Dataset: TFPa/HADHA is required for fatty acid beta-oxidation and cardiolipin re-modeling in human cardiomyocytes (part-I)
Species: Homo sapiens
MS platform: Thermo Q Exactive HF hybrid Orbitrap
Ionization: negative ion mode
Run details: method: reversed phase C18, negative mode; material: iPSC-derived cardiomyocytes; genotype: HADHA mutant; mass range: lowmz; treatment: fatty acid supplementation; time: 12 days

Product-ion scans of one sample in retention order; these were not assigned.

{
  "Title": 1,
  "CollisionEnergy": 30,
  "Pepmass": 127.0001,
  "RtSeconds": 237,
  "mz": [121.4237, 96.8277],
  "abundance": [9715, 9999]
}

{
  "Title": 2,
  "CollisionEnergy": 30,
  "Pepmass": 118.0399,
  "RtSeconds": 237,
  "mz": [118.0397, 91.0289, 71.0869],
  "abundance": [9999, 4836, 1003]
}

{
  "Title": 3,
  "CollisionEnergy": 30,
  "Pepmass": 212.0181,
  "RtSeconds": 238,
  "mz": [156.0115, 148.1122, 146.0966, 141.0005, 136.0427, 134.0271, 92.0493],
  "abundance": [2246, 9999, 4696, 3110, 2194, 516, 2540]
}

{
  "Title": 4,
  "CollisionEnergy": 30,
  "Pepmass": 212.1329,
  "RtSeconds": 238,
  "mz": [212.1356, 156.0115, 148.1122, 146.0965, 141.0004, 136.0427, 134.0271, 92.0494],
  "abundance": [668, 2109, 9999, 4581, 2881, 2228, 592, 2720]
}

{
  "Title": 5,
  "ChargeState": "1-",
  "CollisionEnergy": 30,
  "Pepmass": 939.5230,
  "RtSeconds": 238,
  "mz": [857.5202, 571.2889, 553.2764, 391.2268, 303.2332, 297.0394, 259.0219, 255.2329, 241.0114, 223.0012, 152.9950, 78.9578],
  "abundance": [9999, 211, 691, 951, 2849, 218, 207, 3901, 2602, 556, 1390, 1194]
}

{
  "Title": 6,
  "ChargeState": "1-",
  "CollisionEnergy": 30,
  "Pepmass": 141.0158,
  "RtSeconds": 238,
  "mz": [141.0190, 107.2222],
  "abundance": [9999, 4685]
}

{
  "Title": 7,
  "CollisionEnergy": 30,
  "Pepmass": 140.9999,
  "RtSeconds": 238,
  "mz": [118.7989, 98.9546, 97.4008],
  "abundance": [8200, 9999, 8651]
}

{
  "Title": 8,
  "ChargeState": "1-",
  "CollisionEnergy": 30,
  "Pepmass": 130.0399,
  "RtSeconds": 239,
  "mz": [130.0401, 123.1486, 89.0133, 84.0349],
  "abundance": [9999, 1456, 2612, 1413]
}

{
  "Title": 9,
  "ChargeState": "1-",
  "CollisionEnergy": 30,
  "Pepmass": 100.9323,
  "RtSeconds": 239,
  "mz": [100.9324, 99.9246],
  "abundance": [9999, 7314]
}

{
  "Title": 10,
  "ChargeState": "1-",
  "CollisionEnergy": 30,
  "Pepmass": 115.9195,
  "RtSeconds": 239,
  "mz": [115.9195, 111.9061, 106.0246, 99.9253, 89.0134],
  "abundance": [9999, 1243, 1056, 1153, 5858]
}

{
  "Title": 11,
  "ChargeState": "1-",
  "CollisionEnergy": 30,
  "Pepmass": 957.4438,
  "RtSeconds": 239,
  "mz": [957.4469, 939.4388, 921.4209, 778.3884, 637.2043, 475.1542, 463.2640, 451.1401, 435.1245, 364.1303, 324.9427, 306.9330, 303.2332, 255.2330, 242.9598, 224.9493, 206.9174, 196.8949, 190.9243, 180.8993, 179.8918, 164.9040, 152.9957, 116.9276, 115.9200, 112.8787, 105.8540, 100.9323, 99.9253, 96.9679, 78.9577],
  "abundance": [9999, 3359, 674, 1571, 575, 767, 343, 393, 1384, 381, 777, 422, 546, 2281, 420, 450, 363, 3366, 389, 2319, 3557, 457, 522, 2348, 508, 337, 343, 594, 497, 370, 4106]
}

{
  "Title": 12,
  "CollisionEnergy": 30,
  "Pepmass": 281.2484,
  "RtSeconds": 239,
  "mz": [281.2486, 120.8786],
  "abundance": [9999, 106]
}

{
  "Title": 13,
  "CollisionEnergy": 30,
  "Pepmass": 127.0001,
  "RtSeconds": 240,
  "mz": [122.7310, 114.2947, 106.2278, 90.9307],
  "abundance": [8244, 8405, 8102, 9999]
}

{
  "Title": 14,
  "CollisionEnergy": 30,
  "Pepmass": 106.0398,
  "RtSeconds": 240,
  "mz": [106.0400, 104.2780, 96.0245, 93.4206, 79.0288],
  "abundance": [9999, 298, 348, 286, 486]
}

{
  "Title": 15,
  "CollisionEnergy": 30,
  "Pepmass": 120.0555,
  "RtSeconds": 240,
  "mz": [120.0557, 120.0191],
  "abundance": [9999, 1000]
}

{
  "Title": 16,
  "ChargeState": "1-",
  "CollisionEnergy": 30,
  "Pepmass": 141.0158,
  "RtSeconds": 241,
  "mz": [141.0188, 121.3156, 119.0099, 75.7788],
  "abundance": [9999, 5126, 6249, 5444]
}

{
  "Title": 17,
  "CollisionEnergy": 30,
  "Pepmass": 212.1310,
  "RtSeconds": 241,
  "mz": [156.0114, 148.1122, 146.0965, 141.0003, 136.0427, 134.0267, 92.0494],
  "abundance": [1993, 9999, 4095, 2756, 2185, 668, 2912]
}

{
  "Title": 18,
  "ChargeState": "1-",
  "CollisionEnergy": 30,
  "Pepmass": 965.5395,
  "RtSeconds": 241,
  "mz": [883.7344, 883.5361, 579.2933, 417.2416, 304.2480, 303.2332, 297.0393, 281.2488, 259.0228, 241.0119, 223.0016, 152.9948, 78.9579],
  "abundance": [240, 9999, 751, 801, 289, 2242, 210, 3569, 288, 2347, 304, 1047, 927]
}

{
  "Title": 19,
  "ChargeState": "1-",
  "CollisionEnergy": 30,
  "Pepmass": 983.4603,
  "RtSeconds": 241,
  "mz": [983.4621, 965.4453, 947.4306, 804.4055, 501.1687, 461.1408, 306.9314, 304.9162, 303.2335, 281.2498, 244.9765, 224.9505, 196.8949, 181.9076, 180.8987, 179.8914, 178.8837, 164.9044, 152.9952, 120.9694, 119.8584, 116.9273, 115.9200, 100.9325, 99.9249, 92.1160, 78.9578],
  "abundance": [9999, 2802, 1427, 1383, 393, 1154, 720, 434, 603, 2895, 296, 402, 2988, 331, 2549, 4057, 452, 474, 573, 416, 287, 3051, 493, 438, 1349, 291, 4194]
}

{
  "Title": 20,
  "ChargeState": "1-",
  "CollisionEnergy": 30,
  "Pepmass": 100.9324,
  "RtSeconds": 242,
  "mz": [100.9324, 99.9246],
  "abundance": [9999, 7284]
}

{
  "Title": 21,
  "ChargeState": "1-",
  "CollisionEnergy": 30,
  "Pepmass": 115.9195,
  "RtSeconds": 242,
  "mz": [115.9194, 99.9247, 89.0133, 72.9921],
  "abundance": [9999, 1251, 7684, 943]
}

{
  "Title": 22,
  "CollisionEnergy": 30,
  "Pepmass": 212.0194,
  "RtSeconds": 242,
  "mz": [156.0116, 148.1122, 146.0965, 141.0005, 136.0426, 134.0269, 92.0493],
  "abundance": [2105, 9999, 4568, 3037, 2064, 552, 2988]
}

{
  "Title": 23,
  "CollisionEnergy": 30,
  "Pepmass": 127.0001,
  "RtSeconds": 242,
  "mz": [104.7115, 71.6279],
  "abundance": [9972, 9999]
}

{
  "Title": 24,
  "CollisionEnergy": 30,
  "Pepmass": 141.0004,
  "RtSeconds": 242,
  "mz": [124.5529],
  "abundance": [9999]
}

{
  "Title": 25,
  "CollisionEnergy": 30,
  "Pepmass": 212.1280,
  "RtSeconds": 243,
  "mz": [156.0116, 148.1121, 146.0965, 141.0004, 136.0425, 134.0265, 92.0493],
  "abundance": [2091, 9999, 4805, 3119, 2219, 541, 3359]
}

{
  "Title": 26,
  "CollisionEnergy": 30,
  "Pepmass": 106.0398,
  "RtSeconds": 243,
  "mz": [106.0399, 102.2517, 90.0086],
  "abundance": [9999, 367, 474]
}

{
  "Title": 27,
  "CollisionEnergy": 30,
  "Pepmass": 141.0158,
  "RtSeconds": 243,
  "mz": [102.3256, 88.2904],
  "abundance": [8812, 9999]
}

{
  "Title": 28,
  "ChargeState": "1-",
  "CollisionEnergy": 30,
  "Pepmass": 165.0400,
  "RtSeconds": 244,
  "mz": [165.0400, 149.0086, 93.0005, 74.9893],
  "abundance": [3227, 9999, 285, 297]
}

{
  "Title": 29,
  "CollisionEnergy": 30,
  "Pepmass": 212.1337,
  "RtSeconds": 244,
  "mz": [156.0115, 148.1121, 146.0965, 141.0003, 136.0426, 92.0493],
  "abundance": [1916, 9999, 4313, 2786, 2002, 2701]
}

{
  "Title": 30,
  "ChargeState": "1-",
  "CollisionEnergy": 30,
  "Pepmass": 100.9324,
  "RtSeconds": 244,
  "mz": [100.9667, 100.9323, 99.9246],
  "abundance": [219, 9999, 7499]
}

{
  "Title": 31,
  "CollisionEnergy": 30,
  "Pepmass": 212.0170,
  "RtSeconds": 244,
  "mz": [212.0146, 156.0115, 148.1121, 146.0965, 141.0004, 136.0426, 134.0270, 92.0493],
  "abundance": [701, 2165, 9999, 4198, 2790, 2168, 609, 2804]
}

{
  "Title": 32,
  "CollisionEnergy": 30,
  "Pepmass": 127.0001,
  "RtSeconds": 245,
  "mz": [106.0159, 97.8601],
  "abundance": [9999, 8086]
}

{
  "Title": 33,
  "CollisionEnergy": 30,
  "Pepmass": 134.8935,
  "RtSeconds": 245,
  "mz": [134.8936, 121.8856, 99.9243],
  "abundance": [9999, 70, 96]
}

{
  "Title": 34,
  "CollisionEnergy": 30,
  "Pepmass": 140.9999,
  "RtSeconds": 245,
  "mz": [105.9452, 96.9722],
  "abundance": [9922, 9999]
}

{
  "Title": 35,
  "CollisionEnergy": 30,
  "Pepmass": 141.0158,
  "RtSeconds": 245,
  "mz": [141.0194, 128.4402, 108.4680, 105.4808, 92.0285],
  "abundance": [9999, 2376, 2181, 2264, 2201]
}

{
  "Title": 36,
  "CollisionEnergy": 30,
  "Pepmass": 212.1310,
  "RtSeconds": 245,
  "mz": [212.1332, 156.0117, 148.1122, 146.0966, 141.0004, 136.0429, 134.0271, 92.0492],
  "abundance": [623, 2217, 9999, 4203, 3110, 2256, 688, 3031]
}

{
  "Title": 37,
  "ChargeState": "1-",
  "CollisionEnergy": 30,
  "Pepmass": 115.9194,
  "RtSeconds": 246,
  "mz": [115.9197, 99.9249, 89.0133],
  "abundance": [9999, 1586, 8921]
}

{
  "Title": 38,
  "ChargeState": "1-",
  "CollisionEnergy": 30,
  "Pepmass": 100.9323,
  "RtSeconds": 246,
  "mz": [100.9324, 84.9183],
  "abundance": [9999, 97]
}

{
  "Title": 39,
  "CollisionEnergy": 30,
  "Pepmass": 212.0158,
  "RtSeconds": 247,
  "mz": [156.0115, 148.1122, 146.0965, 141.0004, 136.0427, 134.0268, 92.0493],
  "abundance": [2071, 9999, 4553, 3061, 1814, 585, 2981]
}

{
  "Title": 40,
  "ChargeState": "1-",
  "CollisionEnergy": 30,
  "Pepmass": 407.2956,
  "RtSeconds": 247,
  "mz": [407.2955, 267.7826, 101.8213],
  "abundance": [9999, 77, 101]
}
